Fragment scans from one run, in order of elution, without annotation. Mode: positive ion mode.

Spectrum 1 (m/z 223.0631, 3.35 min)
95.0194 17
137.1041 17
162.0904 14
167.1161 23
191.0019 45
198.9855 17
207.0280 41
209.0067 65
210.0123 21
223.0671 100

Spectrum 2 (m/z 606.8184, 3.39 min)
120.0798 12
136.0750 57
154.1212 22
217.1310 12
227.1000 15
230.1135 100
337.2239 25
344.1812 33
365.2182 25
583.3239 22

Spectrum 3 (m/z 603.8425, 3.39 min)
136.0751 66
154.1215 38
155.0814 23
182.1186 22
183.1504 17
217.1326 21
230.1132 100
344.1815 63
365.2195 29
583.3229 31

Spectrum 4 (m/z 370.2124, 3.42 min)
86.0964 14
160.0501 12
178.0610 45
183.1497 14
206.0556 29
229.1552 74
273.1348 100
274.1374 14
301.1300 81
302.1331 13

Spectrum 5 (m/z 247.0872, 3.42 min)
99.0184 7
110.0803 7
121.0635 7
130.0309 15
148.0812 7
154.0728 9
165.0996 7
189.0233 6
219.0955 10
247.0903 100

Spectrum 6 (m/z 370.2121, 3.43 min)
86.0957 19
178.0614 45
183.1496 21
206.0556 38
229.1549 79
230.1590 9
273.1350 100
274.1385 15
301.1301 82
302.1328 12

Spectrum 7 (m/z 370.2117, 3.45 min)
160.0478 16
178.0614 39
183.1471 19
188.0478 10
206.0565 40
211.1430 11
229.1544 80
273.1362 100
301.1309 81
302.1381 15

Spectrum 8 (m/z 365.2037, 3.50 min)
94.0272 5
148.0739 65
167.0818 6
242.0811 41
243.0856 8
252.1180 6
337.2058 5
350.1498 6
363.1689 52
365.2060 100

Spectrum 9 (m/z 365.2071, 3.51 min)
120.0762 11
148.0745 50
166.0728 12
177.0311 9
242.0793 18
268.1295 9
317.1255 9
337.2131 10
363.1832 13
365.2081 100

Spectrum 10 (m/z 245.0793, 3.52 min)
118.0878 24
120.0801 78
129.9793 10
154.0725 50
160.0540 11
166.0802 15
177.0736 11
179.0221 13
191.1144 18
245.0776 100

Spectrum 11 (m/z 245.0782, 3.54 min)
98.0569 10
120.0794 41
127.1131 6
132.1063 7
154.0725 36
162.0513 7
197.1298 9
199.1914 5
219.0909 6
245.0767 100

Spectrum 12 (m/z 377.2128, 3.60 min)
118.0859 15
120.0788 90
148.0766 15
166.0858 100
167.0906 13
184.1362 23
229.1557 16
287.1490 47
315.1440 26
377.2130 20

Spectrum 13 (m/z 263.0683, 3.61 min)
86.0976 12
98.0613 21
105.0202 10
174.0959 16
209.9981 14
233.1236 16
250.1253 21
251.1311 13
261.1270 18
263.0676 100

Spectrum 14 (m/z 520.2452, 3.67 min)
136.0760 6
183.1499 4
221.1672 7
223.0881 5
229.1515 5
249.1547 5
264.0904 6
463.7035 41
464.2027 17
520.2446 100

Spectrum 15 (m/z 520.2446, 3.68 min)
136.0743 10
211.1442 5
229.1518 5
249.1635 9
263.0880 4
333.1528 3
414.6817 7
463.7037 35
464.2030 25
520.2452 100

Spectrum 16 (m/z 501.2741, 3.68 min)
136.0749 100
137.0777 7
155.0832 16
217.1349 9
229.1522 14
245.1257 11
286.1763 12
337.2307 7
383.2340 32
399.2008 14

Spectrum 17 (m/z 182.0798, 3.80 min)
94.0634 9
105.0350 24
113.9625 9
125.9600 10
138.0663 15
153.1379 31
156.1630 12
165.0990 12
168.0687 9
182.0811 100

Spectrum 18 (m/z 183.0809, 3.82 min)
105.0331 100
126.0534 14
127.1185 10
137.0698 11
141.0712 12
155.1151 22
156.1179 10
164.0648 36
164.0856 11
180.0169 13

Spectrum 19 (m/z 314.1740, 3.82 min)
84.0412 10
110.0735 9
173.0939 8
188.0753 9
242.0796 10
247.1815 11
251.0111 9
271.0843 13
289.0980 9
314.1736 100

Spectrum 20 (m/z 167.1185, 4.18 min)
84.9596 39
120.0851 12
121.0870 13
139.1245 46
140.1234 9
143.9974 16
145.0385 8
149.0591 9
161.0753 9
167.1204 100

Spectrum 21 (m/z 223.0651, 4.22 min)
80.0461 54
133.0104 52
137.0101 65
155.1174 72
158.9732 83
176.8764 67
182.1145 61
182.9483 67
184.9932 61
207.0244 100

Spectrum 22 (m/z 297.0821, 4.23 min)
131.0004 58
209.0017 91
225.0426 100
227.0242 58
257.0806 47
281.0466 46
283.0388 68
283.0623 61
284.0114 49
295.2022 59

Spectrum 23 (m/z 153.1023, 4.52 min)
81.0672 17
94.0675 14
98.9747 9
110.0583 29
110.0924 9
123.0923 18
135.0942 24
138.0734 12
143.0571 10
153.1034 100

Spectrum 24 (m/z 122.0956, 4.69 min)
80.0571 9
97.0273 8
102.9567 6
105.0684 100
106.0612 5
106.0745 8
114.0238 9
122.0953 30

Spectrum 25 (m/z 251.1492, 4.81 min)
81.0454 7
83.0591 8
94.0497 7
110.0697 36
111.0742 12
166.0577 10
167.1131 10
178.1277 13
223.1534 18
251.1511 100

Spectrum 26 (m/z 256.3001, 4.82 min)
103.0748 9
120.9690 10
135.1154 11
138.0290 10
178.1449 14
195.1355 9
224.9601 10
234.1143 11
241.0584 12
256.2998 100

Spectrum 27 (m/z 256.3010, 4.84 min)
137.1346 12
161.0740 12
167.0802 13
205.0010 12
214.0724 12
230.1613 13
233.0862 11
234.0943 12
244.1215 10
256.3008 100

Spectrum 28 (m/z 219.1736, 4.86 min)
81.0654 7
105.0670 7
107.0877 8
121.0555 8
158.0770 16
173.1004 11
189.0070 13
203.1402 9
209.1913 9
219.1749 100

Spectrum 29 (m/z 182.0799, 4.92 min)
113.0368 13
123.0907 13
125.0679 12
127.1220 13
138.0635 18
153.1419 18
155.1134 14
164.0694 13
165.0714 18
182.0787 100

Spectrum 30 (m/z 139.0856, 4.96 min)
96.0675 3
109.0783 13
111.0853 4
121.0770 31
122.0775 4
139.0867 100

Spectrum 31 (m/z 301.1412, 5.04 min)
126.0533 9
185.0630 14
245.0436 10
274.0838 11
276.2696 9
282.2853 9
284.0327 9
296.0049 10
299.0672 8
301.1413 100

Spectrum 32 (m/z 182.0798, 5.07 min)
97.0633 11
111.0334 15
123.0861 11
127.1352 11
138.0829 11
155.1217 14
160.0453 11
164.1066 11
168.0615 11
182.0826 100

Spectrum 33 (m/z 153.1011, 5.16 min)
106.0726 6
110.0589 5
117.0407 10
121.0769 8
123.0890 16
127.0126 9
134.0587 6
135.0916 9
135.9233 7
153.0999 100

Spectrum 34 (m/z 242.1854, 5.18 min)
95.0499 8
113.0297 9
114.1068 10
124.0733 9
129.1024 8
141.1030 19
217.1296 11
225.1222 14
225.1602 23
242.1835 100

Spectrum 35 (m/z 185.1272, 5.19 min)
86.0922 26
114.9566 22
115.9999 24
132.9649 26
133.9767 42
170.0109 30
170.0772 32
172.0226 26
173.0820 30
185.1239 100

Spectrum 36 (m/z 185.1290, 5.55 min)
86.0933 16
109.0732 12
114.9536 18
115.0311 14
138.0953 15
140.1040 28
162.0040 21
171.0218 14
180.0057 14
185.1253 100

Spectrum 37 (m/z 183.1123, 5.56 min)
84.9652 15
86.0979 34
111.0303 15
142.0113 20
143.9582 16
155.1151 23
157.1234 19
164.0699 59
166.0890 17
183.1151 100

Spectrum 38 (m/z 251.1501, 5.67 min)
84.0824 10
95.0589 22
110.0682 28
121.9908 11
149.0181 13
178.1335 16
195.1110 16
223.1565 10
234.1242 10
251.1535 100

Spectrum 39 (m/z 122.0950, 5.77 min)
76.9284 5
105.0444 10
105.0688 100
122.0941 21

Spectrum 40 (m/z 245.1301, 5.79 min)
88.0340 12
98.0562 7
111.0320 8
120.0796 20
121.0834 8
154.0721 11
189.1417 8
194.1303 12
221.1374 11
245.1261 100

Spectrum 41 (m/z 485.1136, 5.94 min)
129.9803 2
133.1046 2
217.1156 1
225.0609 3
227.0444 2
229.2190 2
301.0596 2
302.0540 2
384.6560 2
485.1110 100

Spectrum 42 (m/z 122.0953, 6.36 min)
77.0457 6
79.0492 3
105.0694 100
106.0810 6
122.0941 30

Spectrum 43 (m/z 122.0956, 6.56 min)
80.9441 3
105.0682 100
122.0991 24

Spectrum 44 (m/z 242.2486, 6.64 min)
83.0856 4
84.0798 2
97.0969 3
133.0633 3
142.1045 2
154.0765 3
157.0000 2
225.1315 2
228.8882 2
242.2503 100

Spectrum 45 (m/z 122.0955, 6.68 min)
79.0545 6
98.0095 6
105.0705 100
106.0736 11
122.0965 20

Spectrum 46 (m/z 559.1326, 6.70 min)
120.0788 4
223.0627 3
225.0455 5
227.0362 5
245.1236 4
283.0313 3
357.0620 5
360.1955 4
373.0983 5
559.1313 100

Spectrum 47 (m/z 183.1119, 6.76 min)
114.0866 22
129.0429 25
136.0698 28
140.0688 42
147.0888 25
148.9511 27
155.1133 60
164.0704 83
165.1039 22
183.1102 100

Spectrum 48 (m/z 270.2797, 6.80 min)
99.0807 4
120.0818 16
121.0547 6
136.0400 4
154.0527 4
206.1091 9
228.2343 6
231.2505 5
254.2532 4
270.2797 100

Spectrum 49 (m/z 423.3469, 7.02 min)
84.0660 6
127.1143 8
261.9659 5
297.1537 5
360.2098 5
382.1436 6
385.2400 7
421.0294 6
421.2249 11
423.3430 100

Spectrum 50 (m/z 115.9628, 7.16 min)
74.9372 23
92.9471 45
115.9624 100

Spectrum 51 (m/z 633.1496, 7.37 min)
223.0643 4
225.0418 3
226.0485 5
227.0352 3
298.0928 3
301.0703 3
355.0688 3
357.0637 5
372.1106 5
633.1516 100

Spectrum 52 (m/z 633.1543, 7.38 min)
223.0664 15
224.0625 7
225.0428 14
266.9989 9
284.9740 7
301.0508 9
357.0732 11
371.1040 8
372.1106 7
633.1518 100

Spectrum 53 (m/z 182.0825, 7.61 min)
108.0683 6
121.0752 8
138.0683 7
139.0666 8
140.0730 12
154.0600 10
154.0968 10
155.1144 7
164.0740 5
182.0821 100

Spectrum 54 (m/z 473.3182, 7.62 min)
173.0342 16
249.0685 78
250.0714 14
305.1306 80
306.1336 10
361.1943 76
362.1983 23
417.2550 100
418.2656 21
473.3188 73

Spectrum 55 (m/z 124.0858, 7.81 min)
79.0552 3
82.0645 4
96.0807 4
106.0714 12
124.0859 100

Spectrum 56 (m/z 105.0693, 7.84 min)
104.1062 38
105.0285 15
105.0682 100

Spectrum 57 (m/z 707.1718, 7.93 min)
223.0627 5
225.0433 8
227.0379 5
285.0115 5
299.0697 10
355.0665 6
356.0754 10
371.1000 8
373.1047 10
707.1665 100

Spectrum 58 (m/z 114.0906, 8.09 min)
90.9973 11
99.0024 17
109.0094 4
114.0919 100

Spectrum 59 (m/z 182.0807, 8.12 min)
85.0772 15
112.0713 17
118.0664 10
127.1247 10
138.0658 18
153.1396 13
156.0630 15
164.0663 13
165.1058 10
182.0783 100

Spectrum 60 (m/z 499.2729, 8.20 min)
133.0601 6
184.8848 14
221.0558 6
242.8516 6
285.7848 7
338.1023 6
379.2710 6
476.3784 6
497.2784 7
499.2771 100

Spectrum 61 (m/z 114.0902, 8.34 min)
79.0518 8
90.0059 15
96.0792 9
96.9360 8
101.9552 4
114.0906 100

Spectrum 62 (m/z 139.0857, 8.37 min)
80.0476 11
80.9430 10
112.1115 12
121.0734 26
139.0882 100

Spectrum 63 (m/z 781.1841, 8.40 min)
223.0649 8
225.0488 9
285.0095 9
299.0656 13
300.0613 8
357.0681 7
371.0936 12
372.0955 9
373.1031 15
781.1874 100

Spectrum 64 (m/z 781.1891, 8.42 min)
225.0475 12
299.0625 19
355.0707 9
371.1034 16
372.0996 13
373.1040 10
431.0828 9
445.1264 9
446.1241 10
781.1897 100

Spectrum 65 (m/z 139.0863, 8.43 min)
109.0787 14
123.0657 10
139.0891 100

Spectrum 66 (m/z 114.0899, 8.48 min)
96.0588 6
99.0041 24
109.0067 9
114.0896 100

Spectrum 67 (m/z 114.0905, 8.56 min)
79.0536 18
97.0678 7
114.0903 100

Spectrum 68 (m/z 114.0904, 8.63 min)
74.9364 4
92.9365 3
96.0831 5
99.0094 4
108.0117 13
114.0903 100

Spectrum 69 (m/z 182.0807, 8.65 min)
85.0220 12
125.0116 10
135.0920 10
140.0669 11
153.1422 43
155.1194 17
163.0676 14
163.1025 11
164.0658 14
182.0828 100

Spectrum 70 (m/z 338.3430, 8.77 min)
95.0847 7
110.0952 7
127.1482 10
138.1269 10
183.0688 8
207.1133 7
216.0992 9
296.3387 7
322.2388 7
338.3447 100

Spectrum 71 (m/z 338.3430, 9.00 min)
86.0601 16
97.0700 12
99.0806 12
101.0291 14
149.1210 14
164.1550 15
192.1118 13
277.0870 14
282.2734 13
338.3442 100

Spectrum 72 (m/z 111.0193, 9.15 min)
88.0052 53
89.0022 23
95.0760 10
97.0098 100
98.0130 10
99.0009 15
100.0154 9
106.0020 10
106.0156 23
107.0161 17

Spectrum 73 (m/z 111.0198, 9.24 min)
88.0040 16
97.0087 100
97.1187 4
98.0058 15
106.0154 45
107.0128 12

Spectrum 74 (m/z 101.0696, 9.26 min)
100.0741 15
101.0691 100

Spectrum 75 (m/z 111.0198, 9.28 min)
78.9966 16
88.0051 19
97.0094 100
100.0108 33
106.0078 27
107.0145 19
109.0152 26
111.0237 28

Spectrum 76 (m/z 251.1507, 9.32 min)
82.9441 11
95.0660 11
110.0684 29
124.0777 12
166.0613 31
175.0184 11
178.1364 12
190.0954 17
195.1115 12
251.1510 100

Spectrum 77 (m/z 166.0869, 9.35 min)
103.0503 11
120.0797 100
121.0871 5
122.0878 6
124.0865 43
125.0819 15
131.0478 8
148.0947 6
149.0641 6
149.1074 6

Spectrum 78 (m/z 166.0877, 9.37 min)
95.0587 5
103.0524 3
120.0793 100
121.0824 14
122.0861 4
124.0862 21
147.0901 3
148.0885 3
149.0730 4
166.0908 38

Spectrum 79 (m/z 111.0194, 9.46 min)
78.9974 14
88.0038 38
88.1212 10
88.9968 11
97.0069 100
97.9484 6
98.0045 15
98.1318 7
106.0143 73
106.9497 7

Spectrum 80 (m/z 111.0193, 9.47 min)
88.0035 100
97.0067 93
97.9993 34
106.0148 80

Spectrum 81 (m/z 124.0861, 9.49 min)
107.0578 1
124.0865 100

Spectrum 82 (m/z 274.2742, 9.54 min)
88.0761 7
130.0686 13
202.1279 7
204.1147 10
206.0287 5
230.1003 10
257.2751 8
272.2582 7
274.2751 100

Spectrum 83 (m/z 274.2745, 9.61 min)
106.0856 8
164.0846 9
191.0822 7
205.0800 6
213.1506 12
215.0301 13
232.1046 6
256.2582 8
256.3054 9
274.2760 100

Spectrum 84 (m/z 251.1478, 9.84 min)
82.0513 9
86.0957 13
95.0609 18
110.0726 11
122.0745 9
166.0626 15
178.1361 14
223.1584 11
224.1626 9
251.1496 100

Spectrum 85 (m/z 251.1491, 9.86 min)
95.0851 13
109.1004 11
110.0660 21
136.0856 11
166.0614 12
180.1042 12
193.1928 12
195.1083 11
207.1502 12
251.1501 100

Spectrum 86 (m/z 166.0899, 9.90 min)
83.0585 9
107.0550 10
120.0553 8
120.0788 100
121.0848 14
124.0855 41
139.1241 7
147.0807 7
148.0905 8
166.0930 99

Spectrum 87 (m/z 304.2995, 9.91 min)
80.9447 6
91.0525 16
112.0845 9
149.0709 9
181.1315 8
212.2355 12
213.2315 11
215.0718 8
302.2996 12
304.3011 100

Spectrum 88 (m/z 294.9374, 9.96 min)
86.0675 13
90.9758 100
91.0519 10
110.0694 8
157.0889 11
158.9631 50
184.2087 10
226.9509 14
254.1286 11
254.2776 9

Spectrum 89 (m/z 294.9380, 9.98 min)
83.0842 13
90.9753 100
128.1054 10
149.0594 12
150.1154 12
153.1504 11
158.9623 74
226.9533 22
235.2462 9
255.2879 11

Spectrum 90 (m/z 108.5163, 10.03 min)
79.9963 11
87.0058 11
88.0025 30
88.9992 7
93.9532 8
97.0079 100
98.0077 24
103.9493 7
105.9728 9
106.0126 65

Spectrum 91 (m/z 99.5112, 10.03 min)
74.9349 2
78.9982 4
79.9923 2
83.9925 2
88.0024 37
89.0002 7
92.9466 3
95.0361 2
97.0080 100
98.0058 20

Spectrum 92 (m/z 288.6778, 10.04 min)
110.0684 100
111.0719 11
116.0683 75
178.1288 13
216.1293 7
223.1559 19
224.1598 7
232.8617 13
251.1473 51
252.1607 8

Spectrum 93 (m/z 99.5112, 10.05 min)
74.9370 3
78.9977 7
83.9944 1
87.0022 3
88.0029 26
89.0001 5
90.9447 2
96.0100 7
97.0083 100
98.0075 14

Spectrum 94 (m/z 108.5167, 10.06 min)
77.9981 10
86.0054 9
87.0029 89
88.0026 4
95.0116 14
96.0086 100
97.0081 5
98.0113 4
105.0133 16
106.0138 6

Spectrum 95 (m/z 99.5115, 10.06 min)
74.9350 5
78.9991 7
87.0032 31
88.0035 33
88.0275 3
89.0021 2
90.9469 10
96.0081 44
97.0088 100
98.0060 7

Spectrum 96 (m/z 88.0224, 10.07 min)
74.9358 43
78.0002 88
84.0023 33
86.0052 100

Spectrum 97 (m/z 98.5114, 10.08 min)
77.9986 4
86.0043 3
87.0033 97
88.0030 3
89.0038 2
90.9466 5
92.9482 2
95.0112 4
96.0084 100
97.0088 21

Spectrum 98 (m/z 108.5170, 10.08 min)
77.9983 6
86.0054 9
87.0034 100
88.0014 2
90.9465 2
95.0102 7
96.0088 92
99.0139 3
99.9464 3
105.0142 12

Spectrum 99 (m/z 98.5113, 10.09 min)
77.9986 7
82.9926 2
86.0056 5
87.0032 100
88.0029 5
90.9461 3
95.0093 4
96.0087 86
97.0085 8

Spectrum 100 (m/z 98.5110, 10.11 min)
77.9975 6
82.9967 1
86.0050 4
87.0034 100
88.0026 3
88.0230 1
90.9459 3
95.0105 1
96.0084 79
97.0103 8

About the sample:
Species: Escherichia coli
Instrument: maXis 4G
Run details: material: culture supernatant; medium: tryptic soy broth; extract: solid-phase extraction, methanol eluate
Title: AMG Bloom Attack
